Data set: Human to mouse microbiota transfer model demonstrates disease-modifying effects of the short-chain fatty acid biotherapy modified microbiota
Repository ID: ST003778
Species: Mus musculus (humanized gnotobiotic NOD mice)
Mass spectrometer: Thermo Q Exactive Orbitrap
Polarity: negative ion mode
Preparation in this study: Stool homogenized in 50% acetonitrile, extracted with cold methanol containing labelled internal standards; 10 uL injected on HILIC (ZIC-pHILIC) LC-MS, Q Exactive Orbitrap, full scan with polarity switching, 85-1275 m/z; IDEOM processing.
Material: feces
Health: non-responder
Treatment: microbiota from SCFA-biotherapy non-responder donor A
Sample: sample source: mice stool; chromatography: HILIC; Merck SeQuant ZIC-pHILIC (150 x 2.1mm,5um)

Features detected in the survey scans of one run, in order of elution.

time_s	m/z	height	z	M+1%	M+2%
977	333.0822	9.4e5	-	-	-
978	173.0090	2.8e5	-	-	-
979	259.1412	6.6e5	-	-	-
979	287.1489	2.6e5	-	-	-
981	247.0305	2.7e5	-	-	-
982	381.2140	3.6e5	-	-	-
983	262.0566	1.9e6	1	10	-
983	122.0247	1.3e6	1	9	-
983	433.1814	9.6e5	1	24	-
983	103.0143	3.9e5	-	-	-
983	168.0301	3.5e5	-	-	-
983	300.0125	3.2e5	-	-	-
983	105.0077	2.9e5	-	-	-
984	232.1301	9.9e5	1	11	-
984	260.1366	4.4e5	-	-	-
984	130.5247	2.6e5	-	-	-
985	221.9719	1.2e6	1	9	-
985	230.0304	8.3e5	1	12	-
985	287.1350	7.1e5	-	-	-
985	302.1469	7.8e5	1	14	-
985	293.0992	6.8e5	1	15	-
985	166.0144	6.1e5	-	-	-
986	260.1248	2.6e6	1	12	-
986	437.1409	2.9e5	-	-	-
986	156.9519	2.8e5	-	-	-
987	172.9169	1.8e6	-	-	-
987	204.9131	3.9e5	-	-	-
987	170.9700	3.8e5	-	-	-
987	352.0882	3.6e5	-	-	-
987	238.8876	2.6e5	-	-	-
988	276.0722	1.5e6	-	-	-
988	315.1311	5.9e5	1	14	-
988	163.0248	3.6e5	-	-	-
988	324.1300	3.1e5	-	-	-
989	260.0344	1.6e6	1	11	-
989	298.0806	5.7e5	1	11	-
989	216.0279	4.7e5	-	-	-
989	421.0984	4.3e5	-	-	-
990	254.8613	5.8e5	-	-	-
990	323.1457	5.2e5	1	17	-
991	327.0832	1.6e6	-	-	-
991	90.9712	1.6e6	-	-	-
991	261.1454	8.9e5	1	15	-
991	322.0777	7.4e5	-	-	-
991	97.9837	3.4e5	-	-	-
991	312.0964	3.1e5	-	-	-
992	271.1036	4.8e5	-	-	-
993	274.1407	1.5e6	1	13	-
993	295.1298	1.2e6	1	17	-
993	274.1046	7.0e5	1	15	-
993	156.9391	3.4e5	-	-	-
993	308.0810	2.8e5	1	27	-
994	182.9312	1.3e6	-	-	-
994	200.9418	7.6e5	-	-	-
994	367.1982	5.3e5	1	25	-
994	203.0672	4.3e5	-	-	-
994	179.0754	3.0e5	-	-	-
995	251.1400	5.6e5	-	-	-
995	131.0349	5.3e5	-	-	-
995	140.9787	2.8e5	-	-	-
996	202.1196	1.4e6	-	-	-
996	138.9414	1.2e6	-	-	-
996	205.0175	2.6e5	-	-	-
997	243.0509	4.1e5	-	-	-
997	469.2035	2.9e5	-	-	-
997	187.0247	5.3e5	-	-	-
997	161.0090	3.1e5	-	-	-
998	216.9157	1.1e6	-	-	-
999	353.0721	2.1e6	1	13	-
999	118.9576	1.7e6	-	-	-
1000	336.8182	8.2e5	-	-	-
1000	298.8615	8.2e5	-	-	-
1000	200.9030	6.3e5	-	-	-
1000	177.9313	4.0e5	-	-	-
1001	503.1613	1.8e6	1	23	-
1001	90.9712	1.3e6	-	-	-
1002	115.0036	2.1e6	1	5	-
1002	739.4966	3.0e5	-	-	-
1002	338.8158	2.6e5	-	-	-
1003	280.0126	5.4e5	-	-	-
1003	292.8274	4.5e5	-	-	-
1003	222.8848	4.0e5	-	-	-
1003	398.8171	3.7e5	-	-	-
1003	285.0857	3.3e5	-	-	-
1003	156.9134	3.1e5	-	-	-
1004	276.8535	4.9e5	-	-	-
1004	161.9523	4.3e5	-	-	-
1004	374.7728	2.7e5	-	-	-
1005	220.8870	2.3e6	-	-	-
1005	238.8589	1.1e6	-	-	-
1005	141.9736	5.1e5	-	-	-
1005	260.0410	2.9e5	-	-	-
1006	154.9153	2.0e6	-	-	-
1006	162.9474	1.3e6	-	-	-
1006	227.0196	4.2e5	-	-	-
1006	117.9629	3.2e5	-	-	-
1007	247.1298	1.8e6	1	12	-
1007	260.9055	1.4e6	-	-	-
1007	389.1588	6.2e5	-	-	-
1007	229.0463	4.3e5	-	-	-
1007	436.7734	3.1e5	-	-	-
1008	193.0352	1.7e6	-	-	-
1008	273.0615	9.9e5	1	12	-
1008	541.1166	6.0e5	1	24	-
1008	320.8443	3.6e5	-	-	-
1008	452.3316	3.3e5	-	-	-
1008	97.9837	3.2e5	-	-	-
1009	262.9034	2.6e5	-	-	-
1010	255.0751	1.7e6	1	10	6
1010	351.0387	5.5e5	1	18	-
1010	194.9967	4.0e5	-	-	-
1010	394.1837	3.9e5	1	26	-
1010	239.1015	2.6e5	-	-	-
1011	145.0141	5.1e5	-	-	-
1012	230.1256	7.6e5	-	-	-
1012	345.2139	4.0e5	1	22	-
1013	279.0176	1.0e6	-	-	-
1013	677.4957	4.5e5	1	41	-
1013	715.4716	3.1e5	-	-	-
1013	250.0932	2.6e5	-	-	-
1014	245.1253	2.3e6	-	-	-
1014	451.3284	1.1e6	-	-	-
1014	513.3286	6.1e5	-	-	-
1014	713.4733	5.7e5	-	-	-
1014	283.0814	4.5e5	-	-	-
1015	488.3085	4.8e5	-	-	-
1016	446.1887	4.1e5	-	-	-
1016	189.0515	3.5e5	-	-	-
1018	241.0023	7.1e5	-	-	-
1018	489.3026	5.7e5	-	-	-
1018	287.0527	4.8e5	-	-	-
1018	225.0990	3.6e5	-	-	-
1018	714.4759	2.9e5	-	-	-
1019	289.1520	7.7e5	1	14	-
1020	306.1127	5.3e5	-	-	-
1020	345.0274	4.5e5	-	-	-
1020	217.0352	4.3e5	-	-	-
1020	455.1887	3.6e5	-	-	-
1021	433.1907	3.2e5	1	22	-
1022	277.1403	7.0e5	1	14	-
1022	418.1825	2.8e5	-	-	-
1023	307.0715	2.4e6	-	-	-
1024	263.1147	1.1e6	1	14	-
1024	397.2088	2.6e5	-	-	-
1025	393.0580	6.0e5	-	-	-
1026	339.1287	8.4e5	-	-	-
1026	233.1140	4.3e5	-	-	-
1027	635.2034	4.4e5	-	-	-
1028	450.2090	1.8e6	-	-	-
1028	703.1690	3.7e5	-	-	-
1028	419.1774	3.5e5	-	-	-
1029	259.0229	3.4e5	-	-	-
1029	335.1582	3.2e5	-	-	-
1030	291.1561	1.1e6	1	13	-
1030	515.1247	5.3e5	-	-	-
1030	665.2141	1.9e6	1	32	-
1030	389.1674	9.7e5	1	16	-
1030	438.1253	3.9e5	1	22	-
1031	487.3053	1.4e6	-	-	-
1032	322.0777	1.0e6	-	-	-
1032	191.0196	5.3e5	-	-	-
1034	797.2559	3.7e5	1	44	-
1034	325.1074	3.2e5	-	-	-
1034	400.1467	2.9e5	-	-	-
1034	262.9725	2.6e5	-	-	-
1038	380.0767	4.9e5	-	-	-
1039	451.1912	1.1e6	1	26	7
1040	239.0560	1.1e6	1	12	-
1040	827.2668	8.1e5	-	-	-
1042	345.1077	9.4e5	1	15	-
1042	226.0356	3.3e5	1	15	-
1042	959.3087	2.8e5	-	-	-
1043	275.1362	3.9e5	-	-	-
1043	309.1562	2.9e5	-	-	-
1043	323.1457	2.7e5	1	17	-
1044	423.1984	2.7e5	-	-	-
1044	828.2705	2.7e5	1	36	-
1045	351.0977	6.8e5	-	-	-
1045	315.1309	3.1e5	1	15	-
1045	276.1201	3.1e5	-	-	-
1045	411.1070	3.0e5	1	23	-
1046	461.1885	9.5e5	1	22	-
1046	251.1399	4.2e5	-	-	-
1047	308.1544	1.7e6	-	-	-
1047	420.1554	1.6e6	1	20	6
1047	289.1403	5.0e5	1	14	-
1048	398.1926	4.3e5	-	-	-
1048	359.1197	3.4e5	-	-	-
1049	95.9856	8.3e5	-	-	-
1051	329.1331	5.9e5	1	18	-
1052	190.0506	4.9e5	-	-	-
1052	278.0451	3.6e5	-	-	-
1053	989.3196	4.1e5	-	-	-
1053	740.4939	4.0e5	-	-	-
1053	402.1990	3.2e5	-	-	-
1053	198.0406	2.9e5	-	-	-
1057	275.0887	3.2e5	1	11	-
1059	456.1357	4.5e5	1	23	-
1059	436.1935	4.0e5	1	22	-
1060	351.0385	2.6e5	-	-	-
1062	319.1622	1.5e6	1	17	4
1062	241.0595	5.7e5	1	10	-
1063	225.0856	7.3e5	1	10	-
1064	213.0073	6.2e5	1	8	6
1064	251.0229	2.8e5	-	-	-
1065	333.1414	3.3e5	-	-	-
1066	295.0491	7.0e5	1	15	6
1068	241.0120	6.4e5	-	-	-
1071	389.1675	4.7e5	1	18	-
1072	377.1676	4.3e5	1	18	-
1073	260.1250	4.0e5	1	12	-
1076	379.0926	1.2e6	1	16	-
1078	178.9655	5.7e5	1	4	-
1080	152.9862	8.0e5	-	-	-
1080	225.0403	3.9e5	-	-	-
1081	96.9696	5.7e5	-	-	-
1081	349.1613	3.3e5	-	-	-
1083	380.0764	7.8e5	1	17	-
1084	379.1719	3.4e5	1	16	-
1087	189.0880	5.2e5	1	8	-
1089	479.1991	2.0e6	1	22	-
1090	225.0074	1.3e6	1	7	4
1091	243.0179	1.1e6	1	7	4
1095	381.1082	1.5e6	1	16	5
1095	515.3274	3.2e5	-	-	-
1095	357.1396	2.7e5	-	-	-
1096	244.1666	1.3e6	-	-	-
1101	168.9811	6.9e5	-	-	-
1101	363.0976	2.6e5	1	14	-
1105	241.0024	5.9e5	-	-	-
1105	96.9696	5.2e5	-	-	-
1105	172.9578	2.6e5	-	-	-
1106	253.0023	6.7e5	1	10	-
1109	244.0462	3.4e5	-	-	-
1110	297.0646	3.4e5	1	10	-
1114	96.9696	5.5e5	-	-	-
1117	286.0235	2.7e5	-	-	-
1118	173.0090	6.2e5	1	7	-
1119	88.9879	3.5e5	-	-	-
1120	281.0326	3.1e5	-	-	-
1123	279.0179	1.2e6	1	11	3
1123	182.9967	1.0e6	-	-	-
1123	220.9761	8.5e5	1	7	5
1123	301.0234	4.0e5	-	-	-
1123	260.0409	3.6e5	-	-	-
1123	222.9917	2.6e5	-	-	-
1124	191.0197	2.2e6	1	7	2
1124	96.9695	5.6e5	-	-	-
1124	158.9344	4.2e5	-	-	-
1125	208.9761	3.2e5	-	-	-
1126	152.9175	7.4e5	-	-	-
1126	194.9274	1.0e6	-	-	-
1126	88.9880	5.9e5	-	-	-
1126	98.9558	5.4e5	-	-	-
1127	118.9420	2.0e6	-	-	-
1127	285.0284	1.1e6	-	-	-
1127	175.0247	5.6e5	1	9	-
1127	116.9285	2.5e5	-	-	-
1128	216.9092	6.1e5	-	-	-
1128	264.0182	4.2e5	-	-	-
1128	234.9917	3.3e5	-	-	-
1130	355.0337	3.4e5	1	13	-
1140	96.9696	5.6e5	-	-	-
1143	160.9526	5.2e5	-	-	-
1144	349.1614	1.3e6	1	17	4
1146	317.0512	4.5e5	1	14	-
1146	238.9867	2.7e5	-	-	-
1153	381.1083	8.8e5	-	-	-
1155	210.9918	1.1e6	1	6	5
1161	261.0074	8.6e5	1	10	5
1167	254.0129	6.2e5	-	-	-
1169	317.1466	7.1e5	1	15	-
1174	231.9921	3.2e5	1	10	-
1177	168.9812	1.1e6	1	4	5
1182	302.0518	9.5e5	1	13	-
1185	397.1031	2.8e5	1	15	-
1190	514.3244	1.2e6	1	28	-
1193	320.9781	4.5e5	1	7	-
1193	227.0197	4.0e5	1	10	-
1193	381.1083	3.1e5	1	21	-
1199	313.1558	4.3e5	-	-	-
1199	234.9918	3.2e5	1	8	-
1203	208.9761	2.9e5	-	-	-
1207	288.0362	7.2e5	1	13	-
1209	96.9697	5.5e5	-	-	-
1214	96.9697	5.4e5	-	-	-
1222	231.9921	4.6e5	1	10	5
1223	307.1511	6.0e5	1	15	-
1227	96.9697	5.2e5	-	-	-
1232	334.0352	3.4e5	1	13	-
1233	397.1031	1.0e6	1	16	7
1237	338.1722	3.2e5	-	-	-
1243	96.9696	4.6e5	-	-	-
1247	399.2363	3.7e5	1	22	-
1249	245.0124	3.4e5	1	12	-
1249	201.1356	3.2e5	1	12	-
1251	344.1824	5.0e5	1	15	-
1251	355.2098	4.1e5	1	18	-
1257	203.1400	5.7e5	1	11	-
1257	429.2468	3.0e5	1	24	-
1258	351.2036	3.7e5	1	19	-
1258	469.2035	3.0e5	1	25	-
1259	487.3054	1.0e6	-	-	-
1259	381.2131	4.8e5	1	21	-
1259	96.9696	5.1e5	-	-	-
1259	740.4938	3.5e5	1	40	-
1259	713.4735	3.4e5	1	40	41
1263	326.1719	6.7e5	1	16	-
1263	489.3027	3.7e5	1	29	-
1263	467.2235	3.4e5	1	25	-
1263	488.3086	2.8e5	-	-	-
1264	398.1929	5.1e5	1	20	-
1264	427.2305	4.7e5	1	21	-
1265	96.9696	5.1e5	-	-	-
1266	327.2035	1.7e6	1	19	3
1267	307.1510	3.1e5	-	-	-
1268	207.1137	4.0e5	1	12	-
1269	96.9600	1.2e6	-	-	-
1269	416.2035	6.6e5	1	27	6
1269	225.1243	4.4e5	1	12	-
1270	255.1349	2.6e5	-	-	-
1272	303.1458	3.3e5	1	18	-
1277	345.1778	4.9e5	1	19	-
1281	432.1982	2.0e6	1	21	5
1281	342.1667	1.1e6	1	18	3
1281	435.2091	7.8e5	1	21	-
1283	237.1243	5.3e5	1	13	-
1287	131.0825	6.2e5	1	8	-
1287	244.1666	5.4e5	1	13	-
1288	96.9696	4.7e5	-	-	-
1289	227.1148	5.9e5	1	10	-
1289	287.1361	5.4e5	1	14	6
1289	257.1255	2.6e5	-	-	-
1293	339.1292	5.4e5	1	15	10
1308	116.9285	9.2e5	-	-	-
1308	194.9057	3.3e5	-	-	-
1308	134.8946	3.0e5	-	-	-
1327	183.1250	3.6e5	1	10	-
1328	96.9696	6.7e5	-	-	-
1332	219.0661	9.2e5	1	7	-
1332	185.0905	5.7e5	1	7	-
1332	203.0886	4.3e5	1	15	14
1332	713.4731	2.8e5	1	45	-
1332	313.1855	2.6e5	1	16	-
1333	371.2183	5.3e5	1	22	-
1333	229.0803	3.3e5	-	-	-
1333	285.0379	2.9e5	-	-	-
1336	96.9696	7.2e5	-	-	-
1354	96.9699	5.9e5	-	-	-
1362	330.9799	2.8e5	1	11	10
1366	270.9588	8.7e5	1	8	8
1404	96.9696	5.9e5	-	-	-
1406	131.0825	2.2e6	1	6	-
1406	174.1010	3.3e5	-	-	-
1407	195.0861	1.1e6	-	-	-
1407	229.0617	9.2e5	1	7	-
1407	514.3243	3.6e5	-	-	-
1407	347.2157	3.6e5	-	-	-
1407	213.0844	2.7e5	1	20	-
1408	96.9600	6.7e5	-	-	-
1411	183.1125	4.5e5	-	-	-
1411	369.1987	3.8e5	1	15	-
1411	96.9600	6.7e5	-	-	-
1411	295.0332	3.0e5	-	-	-
1411	487.3053	2.6e5	1	29	-
1412	172.9578	4.8e5	-	-	-
1416	100.9855	2.0e6	-	-	-
1420	94.9805	2.4e6	1	1	-
1440	121.0407	4.2e5	-	-	-
1562	190.9186	3.7e5	-	-	-
1563	256.8903	4.2e5	-	-	-
1570	156.9430	1.6e6	-	-	-
1570	134.9611	5.2e5	-	-	-
1586	148.9618	3.6e5	-	-	-
1590	252.8922	2.6e5	-	-	-
1591	164.9393	3.8e5	-	-	-
1606	262.9072	2.7e5	-	-	-
1617	222.9148	6.3e5	-	-	-
1624	146.9658	1.3e6	-	-	-
1624	167.9316	7.2e5	-	-	-
1627	98.9667	6.7e5	-	-	-
1627	111.0199	3.7e5	-	-	-
1627	99.0199	3.5e5	-	-	-
1628	293.1757	2.3e6	1	20	3
1628	96.9696	1.9e6	-	-	-
1628	236.1052	7.0e5	1	15	-
1628	98.0246	5.3e5	-	-	-
1629	235.9534	1.8e6	-	-	-
1629	208.9344	1.2e6	-	-	-
1629	313.9307	5.9e5	1	14	12
1629	210.9314	5.5e5	-	-	-
1629	166.9836	5.0e5	-	-	-
1629	121.0294	3.5e5	-	-	-
1629	286.9117	3.4e5	-	-	-
1629	137.0355	3.2e5	-	-	-
1629	94.9925	2.9e5	-	-	-
1629	257.9185	2.8e5	-	-	-
1629	171.1389	2.7e5	-	-	-
1630	256.9192	2.7e6	-	-	-
1630	172.9577	1.8e6	-	-	-
